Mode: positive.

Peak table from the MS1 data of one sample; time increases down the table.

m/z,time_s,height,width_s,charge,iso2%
560.496,944,6.0e1,3,-,-
599.493,944,2.4e1,5,-,-
638.629,945,6.2e1,5,-,-
642.576,945,6.0e1,5,-,-
542.543,945,4.8e1,9,1,-
138.971,945,2.3e1,6,-,-
712.651,945,2.1e1,3,-,-
458.442,945,1.6e1,5,-,-
557.575,945,1.4e1,5,-,-
534.490,945,7.8e1,16,-,-
674.638,945,6.0e1,5,1,-
539.518,945,5.3e1,14,-,-
629.554,945,3.1e1,3,-,-
453.782,945,1.8e1,7,-,-
508.473,946,6.8e1,27,-,-
520.466,946,6.2e1,6,-,-
690.660,946,5.0e1,6,-,-
700.654,946,4.2e1,10,-,-
704.677,946,4.2e1,11,-,-
141.982,946,6.5e1,6,-,-
614.555,946,5.9e1,7,-,-
523.483,946,4.8e1,8,-,-
569.570,946,4.6e1,7,-,-
556.551,946,4.4e1,6,-,-
223.981,946,3.6e1,7,-,-
530.454,946,3.5e1,8,-,-
413.262,946,3.4e1,5,-,-
567.555,947,7.1e1,48,-,-
551.518,947,5.9e1,27,-,-
621.586,947,5.8e1,11,-,-
626.562,947,5.6e1,4,-,-
623.600,947,5.4e1,9,-,-
482.456,947,4.2e1,4,-,-
511.488,947,3.8e1,11,-,-
657.585,947,3.1e1,6,-,-
728.683,947,2.7e1,5,-,-
485.477,947,1.9e1,6,-,-
729.678,947,1.8e1,4,-,-
105.953,947,1.2e1,8,-,-
633.597,947,5.6e1,10,-,-
597.603,947,3.8e1,6,-,-
427.306,947,2.9e1,4,-,-
717.688,947,1.7e1,5,-,-
476.402,947,1.2e1,4,-,-
610.610,948,7.4e1,18,-,-
649.624,948,4.8e1,18,-,-
525.509,948,4.3e1,2,-,-
558.489,948,3.8e1,6,-,-
601.528,948,3.4e1,5,-,-
529.369,948,3.3e1,9,-,-
587.512,948,3.2e1,4,-,-
533.481,948,3.5e1,3,-,-
470.461,948,3.1e1,8,-,-
521.472,948,3.1e1,13,-,-
243.877,948,2.3e1,4,-,-
491.430,948,1.4e1,5,-,-
147.934,948,1.4e1,6,-,-
583.584,949,5.5e1,16,-,-
157.080,949,3.5e1,24,-,-
485.329,949,3.4e1,4,-,-
362.920,949,1.7e1,8,-,-
449.341,949,1.5e1,7,-,-
619.584,949,6.2e1,7,-,-
490.433,949,2.1e1,4,-,-
758.733,949,1.4e1,5,-,-
565.534,950,7.1e1,22,-,-
591.546,950,6.7e1,16,-,-
658.600,950,6.4e1,6,-,-
520.475,950,5.8e1,5,-,-
611.616,950,3.3e1,4,-,-
509.476,950,3.2e1,4,-,-
468.440,950,3.1e1,5,-,-
694.703,950,3.0e1,4,-,-
456.442,950,2.6e1,6,-,-
500.503,950,2.5e1,8,-,-
619.429,950,2.0e1,5,-,-
676.655,950,6.9e1,21,-,-
609.600,950,5.4e1,4,-,-
140.990,950,4.9e1,9,-,-
541.544,950,4.5e1,8,-,-
542.538,950,4.3e1,5,-,-
535.485,950,4.3e1,10,-,-
145.957,950,3.4e1,5,-,-
639.636,950,3.2e1,8,-,-
754.717,950,2.5e1,3,-,-
103.954,950,2.4e1,21,-,-
515.346,950,1.9e1,4,-,-
605.561,951,6.9e1,25,-,-
595.579,951,6.8e1,9,-,-
569.559,951,5.3e1,7,-,-
617.560,951,5.3e1,22,-,-
572.503,951,4.7e1,11,-,-
642.591,951,4.5e1,6,-,-
598.618,951,3.4e1,4,-,-
547.481,951,3.3e1,7,-,-
654.583,951,3.3e1,4,-,-
629.567,951,3.3e1,5,-,-
726.676,951,2.3e1,5,-,-
481.425,951,1.8e1,4,-,-
136.018,951,1.7e1,16,-,-
750.770,951,1.4e1,5,-,-
652.657,951,6.8e1,4,-,-
686.635,951,4.5e1,13,-,-
413.262,951,4.3e1,2,-,-
430.429,951,1.3e1,6,-,-
674.631,952,6.9e1,5,-,-
678.666,952,6.2e1,17,-,-
544.463,952,4.1e1,3,-,-
677.657,952,3.0e1,4,-,-
223.985,952,2.7e1,11,-,-
560.504,952,7.3e1,13,-,-
484.480,952,4.0e1,5,-,-
714.676,952,2.6e1,3,-,-
573.507,952,2.3e1,2,-,-
614.548,953,6.3e1,17,-,-
506.463,953,3.8e1,2,-,-
643.580,953,3.7e1,7,-,-
442.314,953,1.5e1,6,-,-
490.427,953,1.9e1,4,-,-
476.391,953,1.6e1,8,-,-
421.333,953,1.5e1,6,-,-
591.549,954,6.4e1,12,-,-
498.489,954,5.7e1,7,-,-
670.604,954,5.0e1,21,-,-
672.631,954,4.9e1,4,-,-
528.532,954,4.0e1,7,-,-
628.567,954,5.5e1,8,-,-
712.660,954,2.8e1,5,-,-
129.985,954,2.1e1,9,-,-
577.534,955,6.2e1,9,-,-
537.508,955,4.8e1,15,-,-
691.664,955,3.3e1,6,-,-
744.714,955,2.7e1,4,-,-
732.719,955,2.3e1,6,-,-
142.989,955,2.2e1,6,-,-
740.682,955,1.7e1,5,-,-
438.390,955,1.6e1,5,-,-
664.647,955,6.0e1,4,-,-
539.526,955,5.9e1,7,-,-
182.955,955,3.9e1,5,-,-
397.281,955,3.8e1,3,-,-
482.466,955,3.8e1,5,-,-
513.511,955,2.5e1,3,-,-
144.976,956,7.0e1,6,-,-
674.640,956,6.2e1,7,-,-
143.959,956,6.1e1,6,-,-
523.492,956,4.6e1,5,-,-
157.077,956,3.9e1,6,-,-
470.453,956,3.4e1,6,-,-
544.478,956,2.9e1,3,-,-
731.696,956,1.8e1,4,-,-
621.600,956,5.7e1,15,-,-
441.314,956,5.6e1,7,-,-
572.492,956,4.9e1,4,-,-
525.501,956,4.6e1,6,-,-
700.653,956,3.8e1,4,-,-
689.663,956,3.0e1,9,-,-
466.421,956,3.0e1,4,-,-
607.566,957,6.2e1,4,-,-
542.553,957,4.8e1,3,1,-
556.557,957,4.5e1,9,-,-
509.486,957,3.1e1,4,-,-
470.464,957,2.9e1,8,-,-
519.462,957,1.8e1,3,-,-
101.505,957,1.4e1,5,-,-
441.305,957,5.5e1,4,-,-
706.689,957,4.4e1,4,-,-
541.535,957,3.9e1,4,-,-
682.616,957,3.5e1,4,-,-
468.438,957,2.0e1,3,-,-
478.427,957,1.9e1,4,-,-
637.624,958,5.5e1,43,-,-
647.611,958,5.3e1,14,-,-
716.679,958,4.1e1,4,1,-
687.638,958,3.7e1,12,-,-
615.541,958,3.4e1,5,-,-
708.705,958,3.3e1,14,-,-
626.635,958,3.3e1,3,-,-
480.439,958,3.3e1,6,-,-
507.449,958,2.1e1,4,-,-
186.141,958,1.5e1,7,-,-
101.005,958,1.2e1,5,-,-
561.501,958,4.1e1,11,-,-
643.587,958,3.6e1,4,-,-
101.009,958,1.2e1,6,-,-
656.597,959,5.2e1,4,-,-
652.649,959,5.2e1,5,-,-
704.658,959,5.0e1,4,-,-
663.648,959,4.7e1,3,-,-
487.354,959,2.1e1,4,-,-
510.482,959,7.7e1,6,-,-
184.981,959,6.4e1,9,-,-
338.331,959,6.4e1,3,-,-
658.604,959,6.0e1,4,-,-
625.621,959,3.9e1,3,-,-
528.542,959,3.4e1,3,-,-
705.688,959,2.8e1,5,-,-
143.060,959,1.8e1,5,-,-
666.651,960,6.8e1,4,-,-
581.566,960,6.7e1,30,-,-
520.469,960,5.5e1,18,-,-
677.656,960,5.1e1,7,-,-
692.699,960,4.3e1,7,-,-
464.405,960,2.2e1,6,-,-
495.467,960,1.9e1,5,-,-
760.727,960,1.5e1,5,-,-
526.514,960,7.4e1,11,1,-
605.565,960,6.3e1,5,-,-
482.456,960,3.7e1,5,-,-
492.448,960,3.3e1,4,-,-
703.671,960,3.2e1,6,-,-
545.465,960,2.0e1,8,-,-
469.921,960,1.5e1,5,-,-
522.493,961,7.6e1,3,-,-
659.602,961,4.2e1,5,-,-
732.720,961,3.6e1,5,-,-
407.327,961,3.0e1,3,-,-
671.611,961,2.6e1,7,-,-
715.669,961,2.3e1,5,-,-
250.169,961,1.4e1,4,-,-
553.539,961,6.5e1,16,-,-
577.540,961,6.2e1,7,-,-
583.573,961,5.2e1,10,-,-
573.492,961,3.3e1,6,-,-
362.921,961,2.6e1,4,-,-
103.955,961,2.2e1,12,-,-
686.640,962,4.6e1,5,-,-
140.993,962,4.1e1,3,-,-
691.665,962,3.4e1,4,-,-
726.676,962,2.5e1,8,-,-
450.385,962,2.0e1,6,-,-
731.701,962,1.9e1,5,-,-
313.219,962,1.9e1,2,-,-
469.908,962,1.2e1,4,-,-
575.521,962,5.6e1,15,-,-
675.640,962,3.7e1,12,-,-
705.679,962,2.8e1,4,-,-
499.478,962,2.6e1,6,-,-
569.558,963,5.4e1,4,-,-
684.621,963,4.6e1,10,-,-
542.554,963,3.8e1,3,-,-
535.487,963,3.6e1,7,-,-
441.308,963,2.5e1,3,-,-
545.474,963,2.3e1,10,-,-
357.256,963,1.4e1,5,-,-
635.607,964,5.9e1,18,-,-
628.563,964,5.6e1,4,-,-
665.655,964,5.6e1,10,-,-
629.563,964,3.9e1,9,-,-
186.979,964,2.6e1,4,-,-
472.472,964,2.3e1,6,-,-
600.526,964,5.3e1,4,-,-
670.615,964,5.1e1,5,-,-
702.663,964,4.9e1,9,-,-
661.613,964,4.5e1,4,-,-
443.314,964,3.0e1,6,-,-
454.418,964,1.7e1,6,-,-
609.584,965,6.4e1,5,-,-
666.664,965,6.0e1,5,-,-
549.500,965,5.0e1,5,-,-
684.611,965,3.8e1,3,-,-
265.958,965,3.5e1,7,-,-
708.705,965,2.9e1,6,-,-
476.412,965,1.5e1,6,-,-
526.515,965,7.1e1,7,-,-
676.657,965,6.9e1,12,-,-
551.525,965,6.2e1,14,-,-
586.526,965,5.0e1,6,-,-
589.533,965,4.8e1,16,-,-
184.978,965,4.7e1,3,-,-
129.986,965,2.6e1,10,-,-
617.559,966,5.5e1,9,-,-
572.503,966,5.0e1,10,-,-
523.479,966,4.2e1,10,-,-
700.662,966,3.7e1,12,-,-
716.688,966,3.6e1,6,-,-
558.476,966,3.4e1,7,-,-
480.445,966,2.8e1,6,-,-
365.090,966,1.7e1,4,-,-
100.011,966,1.5e1,9,-,-
401.925,966,1.4e1,4,-,-
621.592,966,6.9e1,5,-,-
644.595,966,6.9e1,6,-,-
509.475,966,2.7e1,10,-,-
485.480,966,2.0e1,4,-,-
593.561,967,7.5e1,8,-,-
512.506,967,7.1e1,28,-,-
607.576,967,6.7e1,2,-,-
547.485,967,3.5e1,10,-,-
685.612,967,2.8e1,3,-,-
741.692,967,1.5e1,6,-,-
600.531,967,6.4e1,28,-,-
619.580,967,5.7e1,12,-,-
563.518,967,5.4e1,23,-,-
549.507,967,4.7e1,4,-,-
430.902,967,4.5e1,8,-,-
639.637,967,4.1e1,9,-,-
587.518,967,3.9e1,8,-,-
657.595,967,3.9e1,10,-,-
679.663,967,3.8e1,5,-,-
573.502,967,3.0e1,4,-,-
557.566,967,2.7e1,6,-,-
141.981,967,2.5e1,6,-,-
136.018,967,2.0e1,9,-,-
708.481,967,1.5e1,3,-,-
170.092,967,1.4e1,5,-,-
702.653,968,4.4e1,4,-,-
684.630,968,3.9e1,4,-,-
689.654,968,3.6e1,4,-,-
407.329,968,3.1e1,5,-,-
713.659,968,2.3e1,4,-,-
702.844,968,2.1e1,6,-,-
115.082,968,1.5e1,5,-,-
690.671,968,5.7e1,26,-,-
555.544,968,5.0e1,4,-,-
570.567,968,4.7e1,4,-,-
542.547,968,4.5e1,9,-,-
561.499,968,4.4e1,11,-,-
579.552,969,7.3e1,39,-,-
553.533,969,6.5e1,13,-,-
619.587,969,5.8e1,7,-,-
139.986,969,5.3e1,12,-,-
484.476,969,4.4e1,13,-,-
625.621,969,4.1e1,9,-,-
511.492,969,3.3e1,8,-,-
466.427,969,2.2e1,6,-,-
495.458,969,1.9e1,6,-,-
496.474,969,6.0e1,12,-,-
430.908,969,5.1e1,4,-,-
665.667,969,3.9e1,4,-,-
506.463,969,3.8e1,4,-,-
399.299,969,2.7e1,11,-,-
483.458,969,2.4e1,5,-,-
456.445,969,1.5e1,4,-,-
621.602,970,6.6e1,8,-,-
635.609,970,5.2e1,2,-,-
686.635,970,5.2e1,4,-,-
537.511,970,5.0e1,6,-,-
661.631,970,4.4e1,4,-,-
685.625,970,2.7e1,8,-,-
313.227,970,2.3e1,15,-,-
327.241,970,1.5e1,5,-,-
609.595,970,6.5e1,10,-,-
601.531,970,4.8e1,10,-,-
663.647,970,4.3e1,4,-,-
626.541,970,3.6e1,4,-,-
802.786,970,1.6e1,6,-,-
171.144,970,1.4e1,5,-,-
647.606,971,6.0e1,17,-,-
672.626,971,5.5e1,3,-,-
539.518,971,5.4e1,13,-,-
546.486,971,5.2e1,7,-,-
575.514,971,4.7e1,4,-,-
712.657,971,3.4e1,8,-,-
111.518,971,3.4e1,7,-,-
500.509,971,3.2e1,5,-,-
478.424,971,1.9e1,6,-,-
664.647,971,7.7e1,9,-,-
643.579,971,4.6e1,9,-,-
532.462,971,4.2e1,4,-,-
362.919,971,4.1e1,11,-,-
545.468,971,2.5e1,7,-,-
605.562,972,7.2e1,16,-,-
607.579,972,7.0e1,5,-,-
676.648,972,6.8e1,4,-,-
589.527,972,5.4e1,14,-,-
651.634,972,5.1e1,11,-,-
645.582,972,4.1e1,6,-,-
598.606,972,3.7e1,4,-,-
693.693,972,3.0e1,5,-,-
443.324,972,2.9e1,7,-,-
103.952,972,2.7e1,7,-,-
486.489,972,2.2e1,4,-,-
516.437,972,2.1e1,5,-,-
529.541,972,1.4e1,3,-,-
560.502,972,7.3e1,36,-,-
510.488,972,6.3e1,17,-,-
498.490,972,5.6e1,32,-,-
586.518,972,4.8e1,6,-,-
518.450,972,3.3e1,9,-,-
533.481,972,2.7e1,5,-,-
452.407,972,2.1e1,6,-,-
634.845,972,1.7e1,6,-,-
707.722,972,1.6e1,2,-,-
660.629,973,7.8e1,11,-,-
593.568,973,7.4e1,9,-,-
565.527,973,6.2e1,6,-,-
146.977,973,4.6e1,19,-,-
641.563,973,4.4e1,6,-,-
716.678,973,4.4e1,7,-,-
691.670,973,3.8e1,6,-,-
559.488,973,3.6e1,4,-,-
624.624,973,7.6e1,4,-,-
674.640,973,7.3e1,15,-,-
635.608,973,6.7e1,11,-,-
535.483,973,3.7e1,3,-,-
703.666,973,2.8e1,6,-,-
182.959,973,2.3e1,5,-,-
713.638,973,1.8e1,5,-,-
252.874,973,1.3e1,3,-,-
